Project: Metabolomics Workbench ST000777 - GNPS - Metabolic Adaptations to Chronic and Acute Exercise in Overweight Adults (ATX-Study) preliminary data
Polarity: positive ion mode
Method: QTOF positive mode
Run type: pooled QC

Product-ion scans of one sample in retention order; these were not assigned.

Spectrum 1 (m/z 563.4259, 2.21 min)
# dominant (> 50 %)
504.2570,563.4301
# intermediate (10–50 %)
162.9577,283.1880,503.2530,503.2677
# minor (≤ 10 %)
104.1083,342.3270,545.3459

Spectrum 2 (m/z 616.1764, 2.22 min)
# dominant (> 50 %)
616.1754
# intermediate (10–50 %)
557.1603
# minor (≤ 10 %)
337.2381,338.2394,428.7546,498.1409,534.2999,557.1802,557.1930

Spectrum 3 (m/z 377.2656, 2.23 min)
# dominant (> 50 %)
377.2697
# intermediate (10–50 %)
256.9644
# minor (≤ 10 %)
196.9180,317.0283,317.1840

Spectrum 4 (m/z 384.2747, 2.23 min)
# dominant (> 50 %)
384.2729
# intermediate (10–50 %)
227.1300,255.1233
# minor (≤ 10 %)
57.0713,121.0600

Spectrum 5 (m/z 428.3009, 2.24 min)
# dominant (> 50 %)
428.3002
# intermediate (10–50 %)
271.1638,299.1506,368.2140,411.1898
# minor (≤ 10 %)
85.0318,100.1070,100.1178

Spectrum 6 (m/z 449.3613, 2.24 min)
# dominant (> 50 %)
449.3634
# minor (≤ 10 %)
59.0615

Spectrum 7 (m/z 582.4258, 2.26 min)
# dominant (> 50 %)
524.3703
# intermediate (10–50 %)
184.0737,582.4263
# minor (≤ 10 %)
506.3727

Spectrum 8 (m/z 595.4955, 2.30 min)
# dominant (> 50 %)
577.4840,595.4886
# intermediate (10–50 %)
391.3559,435.3466,535.1883,559.4754,560.4749
# minor (≤ 10 %)
121.1040,139.1136,185.1161,245.2303,263.2346,279.2334,291.2357,297.2410,375.3600,393.3801,399.3276,403.3615,405.3828,421.3614,453.1866,477.3905,508.3775,523.4556,535.2680,541.4639,578.4881

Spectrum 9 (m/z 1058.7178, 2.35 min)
# dominant (> 50 %)
1058.7230
# intermediate (10–50 %)
1047.7417
# minor (≤ 10 %)
104.1083,524.3708,538.3900,546.3577,797.0353,1055.3329

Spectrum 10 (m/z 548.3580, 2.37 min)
# dominant (> 50 %)
548.3608
# intermediate (10–50 %)
488.2786,489.2868
# minor (≤ 10 %)
104.1061,105.1107,146.9828,343.3145,445.2684,487.2750

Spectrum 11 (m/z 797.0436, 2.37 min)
# dominant (> 50 %)
524.3760,546.3574,797.0429
# intermediate (10–50 %)
184.0731,487.2796,506.3648
# minor (≤ 10 %)
104.1095,341.3115,506.3830,525.3811,538.3871,570.3254,794.4706

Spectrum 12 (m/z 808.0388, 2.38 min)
# dominant (> 50 %)
546.3558
# intermediate (10–50 %)
487.2825,547.3643,808.0406
# minor (≤ 10 %)
341.3011

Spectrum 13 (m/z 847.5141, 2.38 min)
# dominant (> 50 %)
546.3459
# intermediate (10–50 %)
104.1077,487.2968,564.8076,763.4377,847.5079

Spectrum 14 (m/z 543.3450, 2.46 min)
# dominant (> 50 %)
543.3480
# intermediate (10–50 %)
483.1893
# minor (≤ 10 %)
104.1092,162.9466,240.0968,395.1778,447.2245,503.2530,506.2786,506.3528,506.3747,513.8115

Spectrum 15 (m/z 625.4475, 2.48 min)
# dominant (> 50 %)
625.4506
# intermediate (10–50 %)
524.3746
# minor (≤ 10 %)
104.1076,162.9462,184.0748,343.2009,459.2018,459.2290,487.2832,506.2945,506.3640,526.3826,562.3120,563.3220,565.1907

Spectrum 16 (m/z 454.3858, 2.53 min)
# dominant (> 50 %)
454.3891
# intermediate (10–50 %)
401.3430
# minor (≤ 10 %)
85.0297,88.1164,102.1285,325.2404,391.3630

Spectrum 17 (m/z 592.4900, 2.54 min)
# dominant (> 50 %)
557.4588,575.4722
# intermediate (10–50 %)
279.2336,403.3572,461.3631,539.4464
# minor (≤ 10 %)
175.1459,184.0759,265.2186,277.2133,289.2144,303.2382,340.2466,387.3601,389.3380,409.3135,417.3697,423.3264,427.3209,443.3647,447.3559,475.3732,521.4327,574.4349,574.4765,575.4459

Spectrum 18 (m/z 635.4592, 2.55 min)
# dominant (> 50 %)
635.4583
# minor (≤ 10 %)
59.0659,355.2267,617.3992

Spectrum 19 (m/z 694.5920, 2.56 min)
# dominant (> 50 %)
579.5361
# intermediate (10–50 %)
100.1127,634.4444,677.3971
# minor (≤ 10 %)
119.0860,184.0714,279.2299,407.2630,547.2711,631.3350,634.3566,636.4237,656.3930,656.4509

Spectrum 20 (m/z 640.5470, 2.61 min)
# dominant (> 50 %)
640.5468
# intermediate (10–50 %)
279.2294,360.2111
# minor (≤ 10 %)
297.2372,361.2236,362.2356,405.3665,424.1643,520.2712,541.4568,555.3120,577.5007,580.2551,593.4771,605.4544,605.5291,622.4696,623.4274

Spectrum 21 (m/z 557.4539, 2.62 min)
# dominant (> 50 %)
557.4573
# minor (≤ 10 %)
133.0889,372.2455,521.4399,539.4350,539.4727

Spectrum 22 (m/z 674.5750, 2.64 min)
# dominant (> 50 %)
674.5732
# intermediate (10–50 %)
100.1138,184.0769,323.1973,527.3003,614.1902,614.4171
# minor (≤ 10 %)
267.1226,415.1819,471.2206,489.2303,489.2547,491.3242,545.2972,545.3188,557.4620,601.3712,614.2147,614.3140,614.3870,614.4470,616.1863,657.4390

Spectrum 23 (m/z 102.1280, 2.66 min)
# dominant (> 50 %)
102.1298
# intermediate (10–50 %)
60.0476,60.0837
# minor (≤ 10 %)
57.0743

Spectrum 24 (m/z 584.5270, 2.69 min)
# dominant (> 50 %)
584.5261
# intermediate (10–50 %)
88.1139,497.2916,513.4307,531.4438,549.4461,567.4248,567.4482,567.4747
# minor (≤ 10 %)
59.0670,133.0842,134.1063,269.2193,497.2655,548.3599

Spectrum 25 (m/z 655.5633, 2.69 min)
# dominant (> 50 %)
638.3070
# intermediate (10–50 %)
582.2467,655.5643
# minor (≤ 10 %)
59.0661,526.1870,581.2339,619.4272

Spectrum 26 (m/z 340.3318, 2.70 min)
# dominant (> 50 %)
211.0983
# intermediate (10–50 %)
59.0624,88.1107,100.1163,181.0590,284.1865
# minor (≤ 10 %)
57.0704,103.0395

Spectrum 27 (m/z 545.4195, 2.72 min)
# dominant (> 50 %)
545.4171
# intermediate (10–50 %)
485.1209
# minor (≤ 10 %)
321.2413,328.2958

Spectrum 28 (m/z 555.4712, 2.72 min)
# dominant (> 50 %)
555.4718
# intermediate (10–50 %)
59.0634,495.1873
# minor (≤ 10 %)
184.0702,315.2250,495.3507,538.4042

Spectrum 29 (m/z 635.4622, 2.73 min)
# dominant (> 50 %)
635.4656
# intermediate (10–50 %)
355.2122
# minor (≤ 10 %)
59.0618,334.1731,337.1935

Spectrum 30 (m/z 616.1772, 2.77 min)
# dominant (> 50 %)
616.1817
# intermediate (10–50 %)
318.2746,557.1657
# minor (≤ 10 %)
245.2253,263.2362,281.2450,282.2540,317.2726,319.2786,497.1380,498.1598,580.5005,598.5307
